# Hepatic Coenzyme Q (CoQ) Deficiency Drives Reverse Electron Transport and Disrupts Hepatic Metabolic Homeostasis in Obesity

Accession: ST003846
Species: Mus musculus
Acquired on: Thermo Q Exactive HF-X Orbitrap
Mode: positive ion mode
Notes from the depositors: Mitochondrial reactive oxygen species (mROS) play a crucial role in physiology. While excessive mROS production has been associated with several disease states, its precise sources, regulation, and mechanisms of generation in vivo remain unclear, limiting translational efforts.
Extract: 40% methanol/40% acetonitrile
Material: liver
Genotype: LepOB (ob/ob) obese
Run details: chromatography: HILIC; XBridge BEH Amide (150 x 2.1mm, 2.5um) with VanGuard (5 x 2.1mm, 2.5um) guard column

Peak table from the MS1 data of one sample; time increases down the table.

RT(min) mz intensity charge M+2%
2.75 186.972 2.8e4 - -
2.75 179.064 2.7e4 - -
2.75 268.882 2.6e4 - -
2.75 176.992 2.5e4 - -
2.75 242.087 2.4e4 - -
2.75 214.943 2.4e4 - -
2.75 160.133 2.1e4 - -
2.75 188.969 1.8e4 - -
2.75 200.008 1.8e4 - -
2.75 216.940 1.7e4 - -
2.75 174.957 1.7e4 - -
2.77 122.082 1.5e5 - -
2.77 197.961 7.0e4 - -
2.77 248.807 6.6e4 - -
2.77 194.843 3.7e4 - -
2.77 126.067 3.2e4 - -
2.77 233.872 2.9e4 - -
2.77 191.927 2.1e4 - -
2.77 193.924 1.5e4 - -
2.79 82.946 7.4e4 - -
2.79 424.680 2.2e4 - -
2.79 158.931 1.9e4 - -
2.79 195.088 1.8e4 - -
2.79 111.056 1.5e4 - -
2.81 247.043 1.4e5 - -
2.81 185.963 6.8e4 - -
2.81 176.983 3.5e4 - -
2.81 222.055 2.6e4 - -
2.83 123.989 9.2e4 - -
2.83 196.927 3.9e4 - -
2.83 220.888 2.8e4 - -
2.83 196.145 1.8e4 - -
2.83 241.156 1.7e4 - -
2.83 155.950 1.7e4 - -
2.86 154.134 2.1e4 - -
2.86 314.147 1.7e4 - -
2.88 201.196 1.6e5 1 -
2.88 520.067 7.2e4 - -
2.88 170.970 4.9e4 - -
2.88 479.090 2.2e4 - -
2.88 328.233 2.1e4 - -
2.88 341.229 1.9e4 - -
2.88 449.338 1.8e4 - -
2.88 500.082 1.6e4 - -
2.88 602.069 1.5e4 - -
2.90 284.207 5.5e4 - -
2.90 498.085 4.7e4 - -
2.90 253.176 4.4e4 - -
2.90 438.063 3.3e4 - -
2.90 288.077 3.3e4 - -
2.90 526.084 2.8e4 - -
2.90 522.063 2.1e4 - -
2.90 229.155 2.0e4 - -
2.90 466.062 1.8e4 - -
2.90 156.139 1.8e4 - -
2.90 196.155 1.8e4 - -
2.90 438.072 1.6e4 - -
2.90 288.088 1.6e4 - -
2.92 257.020 9.0e4 - -
2.92 240.181 7.5e4 - -
2.92 297.202 5.5e4 - -
2.92 265.116 3.2e4 - -
2.92 359.125 2.8e4 - -
2.92 182.026 2.1e4 - -
2.95 279.002 6.7e4 - -
2.95 224.997 5.1e4 - -
2.95 236.991 4.8e4 - -
2.95 302.963 3.3e4 - -
2.95 142.983 3.0e4 - -
2.95 361.005 2.8e4 - -
2.95 308.980 2.6e4 - -
2.95 275.030 2.4e4 - -
2.95 342.955 2.2e4 - -
2.95 179.126 1.6e4 - -
2.97 146.027 4.3e4 - -
2.97 299.971 1.9e4 - -
2.97 178.134 1.9e4 - -
2.97 234.197 1.7e4 - -
2.97 367.083 1.7e4 - -
2.99 219.109 6.6e4 - -
2.99 365.158 4.5e4 - -
2.99 261.905 3.5e4 - -
2.99 303.945 1.5e4 - -
2.99 197.130 1.5e4 - -
3.01 97.992 1.6e5 - -
3.01 112.051 5.9e4 - -
3.01 137.984 2.2e4 - -
3.01 136.022 2.0e4 - -
3.04 288.916 7.5e4 - -
3.04 286.918 6.5e4 - -
3.04 392.907 2.8e4 - -
3.04 220.181 2.5e4 - -
3.04 278.109 2.5e4 - -
3.04 214.896 2.1e4 - -
3.04 178.961 2.0e4 - -
3.04 147.992 1.9e4 - -
3.04 198.952 1.9e4 - -
3.04 155.071 1.7e4 - -
3.04 212.936 1.7e4 - -
3.04 80.989 1.5e4 - -
